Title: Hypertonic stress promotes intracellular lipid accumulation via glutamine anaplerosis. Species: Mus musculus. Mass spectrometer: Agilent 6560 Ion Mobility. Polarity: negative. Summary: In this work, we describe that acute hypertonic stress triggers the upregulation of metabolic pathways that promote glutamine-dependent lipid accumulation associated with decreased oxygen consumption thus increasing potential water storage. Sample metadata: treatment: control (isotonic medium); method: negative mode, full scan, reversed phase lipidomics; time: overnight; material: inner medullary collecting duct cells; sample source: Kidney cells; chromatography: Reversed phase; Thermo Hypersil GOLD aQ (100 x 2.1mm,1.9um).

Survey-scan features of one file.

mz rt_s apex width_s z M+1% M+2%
505.0188 687 1.2e4 66 - - -
421.0132 687 1.2e4 64 - - -
379.0089 687 1.1e4 65 - - -
226.9969 687 1.1e4 44 - - -
806.5024 687 1.1e4 20 - - -
343.0052 687 1.0e4 56 - - -
337.0062 687 1.0e4 18 - - -
441.0125 687 1.0e4 59 - - -
439.0139 687 9.9e3 29 - - -
725.0407 687 9.7e3 66 - - -
277.0098 687 7.7e3 8 - - -
816.5017 688 1.7e4 12 1 54 -
509.0223 688 1.1e4 66 - - -
230.9878 688 1.0e4 49 - - -
547.5088 688 1.0e4 8 - - -
723.0404 688 1.0e4 66 - - -
244.9984 688 9.7e3 35 - - -
255.0045 688 9.4e3 16 - - -
425.0159 688 8.9e3 20 - - -
765.5100 688 8.6e3 15 - - -
327.0044 688 8.4e3 17 - - -
323.0085 689 1.5e4 52 - - -
423.0113 689 1.3e4 60 - - -
1478.0452 689 1.3e4 13 1 93 -
515.0174 689 1.2e4 9 - - -
413.0120 689 1.1e4 66 - - -
381.0074 689 1.1e4 64 - - -
925.5052 689 1.1e4 7 - - -
737.0431 689 1.0e4 66 - - -
611.0306 689 1.0e4 66 - - -
523.0214 689 1.0e4 65 - - -
763.0450 689 9.4e3 45 - - -
695.0355 689 9.2e3 66 - - -
455.0157 690 1.3e4 66 - - -
1587.0493 690 1.3e4 8 1 93 67
445.0152 690 1.2e4 65 - - -
395.0106 690 1.1e4 65 - - -
693.0376 690 1.1e4 68 - - -
862.5597 690 7.9e3 10 - - -
232.9848 690 7.6e3 25 - - -
467.0165 691 1.1e4 52 - - -
294.9979 691 8.6e3 8 - - -
1504.0579 692 1.5e4 18 1 91 53
286.9991 692 1.2e4 49 - - -
633.0329 692 1.2e4 66 - - -
589.0298 692 1.0e4 67 - - -
511.0220 693 1.0e4 66 - - -
603.0308 693 9.6e3 66 - - -
765.0449 693 9.4e3 65 - - -
715.5103 693 9.4e3 25 - - -
791.5204 693 9.4e3 27 - - -
891.0567 693 7.7e3 47 - - -
1613.0629 694 1.8e4 10 1 98 50
495.0202 694 1.1e4 60 - - -
911.5536 694 1.1e4 15 - - -
661.0350 694 1.1e4 66 - - -
539.0247 694 9.7e3 65 - - -
823.0473 694 9.5e3 62 - - -
377.0082 694 9.5e3 20 - - -
951.5206 695 2.2e4 11 1 60 -
664.4193 695 1.7e4 10 - - -
319.0024 695 1.5e4 65 - - -
659.0338 695 1.1e4 66 - - -
459.0172 695 1.1e4 59 - - -
315.0059 695 1.0e4 44 - - -
709.0377 695 1.0e4 67 - - -
693.4694 695 1.0e4 6 - - -
285.0004 695 1.0e4 66 - - -
731.0417 695 9.4e3 63 - - -
771.0458 695 9.4e3 65 - - -
807.0478 695 9.3e3 67 - - -
216.9911 695 8.8e3 40 - - -
923.0586 695 8.2e3 60 - - -
331.0021 696 1.3e4 65 - - -
339.0070 696 1.3e4 60 - - -
694.4308 696 1.3e4 9 - - -
415.0142 696 1.3e4 64 - - -
242.9915 696 1.2e4 44 - - -
513.0212 696 1.1e4 64 - - -
525.0234 696 1.1e4 67 - - -
289.0071 696 1.1e4 29 - - -
313.0053 696 1.0e4 63 - - -
461.0175 696 1.0e4 64 - - -
411.0127 696 9.7e3 63 - - -
241.0084 696 8.9e3 31 - - -
883.0546 696 8.1e3 62 - - -
339.3268 697 2.1e4 7 - - -
351.0066 697 1.4e4 67 - - -
369.0065 697 1.2e4 42 - - -
557.0267 697 1.1e4 65 - - -
479.0206 697 1.1e4 51 - - -
427.0152 697 1.1e4 65 - - -
274.9992 697 1.1e4 23 - - -
305.0039 697 1.0e4 17 - - -
485.0172 697 1.0e4 64 - - -
645.0318 697 9.9e3 68 - - -
615.0314 697 9.9e3 66 - - -
295.0036 697 9.8e3 24 - - -
719.0415 697 9.7e3 65 - - -
685.0386 697 9.7e3 66 - - -
